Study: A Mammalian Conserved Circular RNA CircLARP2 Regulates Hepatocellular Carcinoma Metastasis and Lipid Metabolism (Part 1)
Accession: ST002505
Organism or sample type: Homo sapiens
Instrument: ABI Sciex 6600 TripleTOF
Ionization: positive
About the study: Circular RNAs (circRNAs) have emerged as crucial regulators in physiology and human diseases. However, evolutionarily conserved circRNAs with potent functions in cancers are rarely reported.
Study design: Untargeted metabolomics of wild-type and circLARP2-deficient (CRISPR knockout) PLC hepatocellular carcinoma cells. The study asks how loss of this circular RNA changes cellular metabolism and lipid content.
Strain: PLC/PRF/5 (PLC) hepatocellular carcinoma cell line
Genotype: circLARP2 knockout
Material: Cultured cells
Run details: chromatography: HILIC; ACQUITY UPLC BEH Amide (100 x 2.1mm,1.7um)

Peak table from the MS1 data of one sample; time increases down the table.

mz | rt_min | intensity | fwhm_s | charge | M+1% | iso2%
1323.2634 | 18.17 | 2.0e7 | 4 | 1 | 119 | 55
998.9097 | 18.17 | 1.9e7 | 6 | 1 | 68 | 67
753.6506 | 18.17 | 1.7e7 | 4 | 1 | 49 | -
894.8438 | 18.17 | 1.7e7 | 6 | 1 | 74 | 25
673.6120 | 18.17 | 1.4e7 | 5 | 1 | 46 | 25
619.5643 | 18.17 | 8.7e6 | 8 | 1 | 48 | -
1036.9243 | 18.17 | 6.8e6 | 7 | 1 | 87 | -
645.5801 | 18.17 | 4.7e6 | 10 | - | - | -
589.5182 | 18.17 | 4.2e6 | 10 | - | - | -
733.6111 | 18.17 | 2.9e6 | 3 | - | - | -
842.7643 | 18.17 | 2.4e6 | 3 | - | - | -
724.6089 | 18.17 | 2.2e6 | 4 | - | - | -
852.7941 | 18.17 | 2.1e6 | 4 | - | - | -
774.7107 | 18.18 | 2.0e7 | 4 | 1 | 52 | 24
647.5968 | 18.18 | 1.6e7 | 6 | 1 | 42 | -
951.8328 | 18.18 | 1.0e7 | 5 | 1 | 78 | 25
977.8492 | 18.18 | 8.0e6 | 4 | 1 | 60 | -
779.6665 | 18.18 | 6.8e6 | 4 | 1 | 70 | -
645.6150 | 18.18 | 6.0e6 | 7 | - | - | -
621.5810 | 18.18 | 6.0e6 | 8 | 1 | 62 | -
925.8155 | 18.18 | 5.8e6 | 5 | 1 | 72 | -
663.4525 | 18.18 | 5.4e6 | 205 | - | - | -
1306.2370 | 18.18 | 4.3e6 | 2 | - | - | -
992.8975 | 18.18 | 4.1e6 | 12 | - | - | -
1328.2185 | 18.18 | 3.9e6 | 3 | - | - | -
990.8865 | 18.18 | 3.4e6 | 3 | - | - | -
997.8757 | 18.18 | 3.3e6 | 5 | - | - | -
675.6279 | 18.18 | 3.0e6 | 3 | - | - | -
683.5963 | 18.18 | 2.5e6 | 6 | - | - | -
1330.2260 | 18.18 | 2.3e6 | 3 | - | - | -
1022.9687 | 18.18 | 2.1e6 | 3 | - | - | -
849.7718 | 18.18 | 1.9e6 | 12 | - | - | -
594.5528 | 18.18 | 1.8e6 | 5 | - | - | -
391.2836 | 18.18 | 1.7e6 | 6 | - | - | -
800.7263 | 18.19 | 2.3e7 | 4 | 1 | 52 | 18
805.6814 | 18.19 | 6.5e6 | 4 | 1 | 65 | -
1026.9377 | 18.19 | 2.5e6 | 4 | - | - | -
643.6010 | 18.20 | 1.6e7 | 6 | 1 | 54 | -
943.8864 | 18.20 | 1.1e7 | 14 | - | - | -
383.3663 | 18.20 | 9.0e6 | 6 | - | - | -
912.7851 | 18.20 | 2.6e6 | 5 | - | - | -
536.5109 | 18.20 | 2.1e6 | 3 | - | - | -
1025.9258 | 18.20 | 2.1e6 | 6 | - | - | -
921.8217 | 18.22 | 1.1e7 | 6 | 1 | 76 | 29
899.8416 | 18.22 | 1.1e7 | 5 | 1 | 68 | 27
948.9320 | 18.22 | 1.0e7 | 5 | 1 | 68 | 23
885.7654 | 18.22 | 9.6e6 | 5 | 1 | 60 | 30
934.9204 | 18.22 | 7.6e6 | 3 | 1 | 77 | -
1711.6396 | 18.22 | 5.4e6 | 4 | 1 | 149 | 93
1716.5951 | 18.22 | 4.6e6 | 3 | 1 | 119 | 72
1691.5825 | 18.22 | 4.0e6 | 2 | - | - | -
1737.6531 | 18.22 | 3.1e6 | 4 | 1 | 140 | -
821.7942 | 18.22 | 2.4e7 | 5 | 1 | 56 | 18
944.8995 | 18.22 | 1.8e7 | 5 | 1 | 60 | -
1685.6232 | 18.22 | 4.9e6 | 3 | 1 | 122 | -
859.7497 | 18.22 | 3.8e6 | 3 | - | - | -
1742.6157 | 18.22 | 3.6e6 | 2 | - | - | -
922.9153 | 18.24 | 4.2e6 | 5 | 1 | 90 | -
908.8977 | 18.24 | 4.1e6 | 3 | - | - | -
975.9559 | 18.24 | 1.7e6 | 4 | - | - | -
621.5579 | 18.25 | 1.9e7 | 5 | 1 | 51 | -
826.7417 | 18.25 | 1.8e7 | 5 | 1 | 69 | 22
831.6974 | 18.25 | 4.1e6 | 5 | 1 | 61 | -
381.3507 | 18.25 | 2.7e6 | 10 | - | - | -
384.3699 | 18.25 | 2.7e6 | 7 | - | - | -
509.4918 | 18.25 | 2.1e6 | 6 | - | - | -
969.8936 | 18.26 | 5.1e6 | 9 | 1 | 71 | -
710.6792 | 18.26 | 3.6e6 | 4 | 1 | 58 | -
695.5751 | 18.26 | 2.7e6 | 5 | - | - | -
899.7813 | 18.26 | 2.2e6 | 8 | 1 | 74 | -
925.8575 | 18.26 | 2.1e6 | 6 | - | - | -
669.6165 | 18.26 | 1.8e6 | 3 | - | - | -
736.6952 | 18.26 | 1.6e6 | 5 | - | - | -
713.6427 | 18.27 | 1.5e7 | 6 | 1 | 56 | -
1071.0030 | 18.27 | 7.3e6 | 5 | 1 | 77 | 39
1017.8812 | 18.27 | 7.1e6 | 8 | 1 | 59 | 29
1007.8389 | 18.27 | 6.7e6 | 6 | 1 | 59 | 40
595.5436 | 18.27 | 6.2e6 | 5 | 1 | 44 | -
1056.9860 | 18.27 | 5.6e6 | 5 | 1 | 96 | -
647.5726 | 18.27 | 5.4e6 | 5 | 1 | 52 | -
894.8267 | 18.27 | 4.2e6 | 3 | - | - | -
659.5960 | 18.28 | 2.5e7 | 11 | 1 | 49 | -
1044.9855 | 18.28 | 1.1e7 | 6 | 1 | 77 | 28
715.6604 | 18.28 | 1.1e7 | 6 | - | - | -
1030.9702 | 18.28 | 9.1e6 | 8 | 1 | 64 | -
994.9157 | 18.28 | 3.5e6 | 8 | - | - | -
933.9073 | 18.28 | 2.7e6 | 6 | - | - | -
1040.9542 | 18.29 | 1.1e7 | 8 | 1 | 75 | -
981.8230 | 18.29 | 7.9e6 | 7 | 1 | 87 | 38
1018.9685 | 18.29 | 6.0e6 | 7 | 1 | 60 | -
968.9009 | 18.29 | 4.0e6 | 10 | - | - | -
1005.9558 | 18.29 | 3.5e6 | 7 | - | - | -
607.5644 | 18.30 | 2.1e7 | 7 | 1 | 38 | 10
904.8708 | 18.30 | 1.6e7 | 8 | 1 | 64 | -
930.8885 | 18.30 | 7.7e6 | 8 | 1 | 65 | -
577.5540 | 18.30 | 7.3e6 | 8 | - | - | -
887.8405 | 18.30 | 2.2e6 | 5 | - | - | -
549.4867 | 18.32 | 1.7e7 | 7 | 1 | 43 | -
575.5023 | 18.32 | 1.6e7 | 8 | 1 | 44 | -
1038.9400 | 18.32 | 1.1e7 | 8 | - | - | -
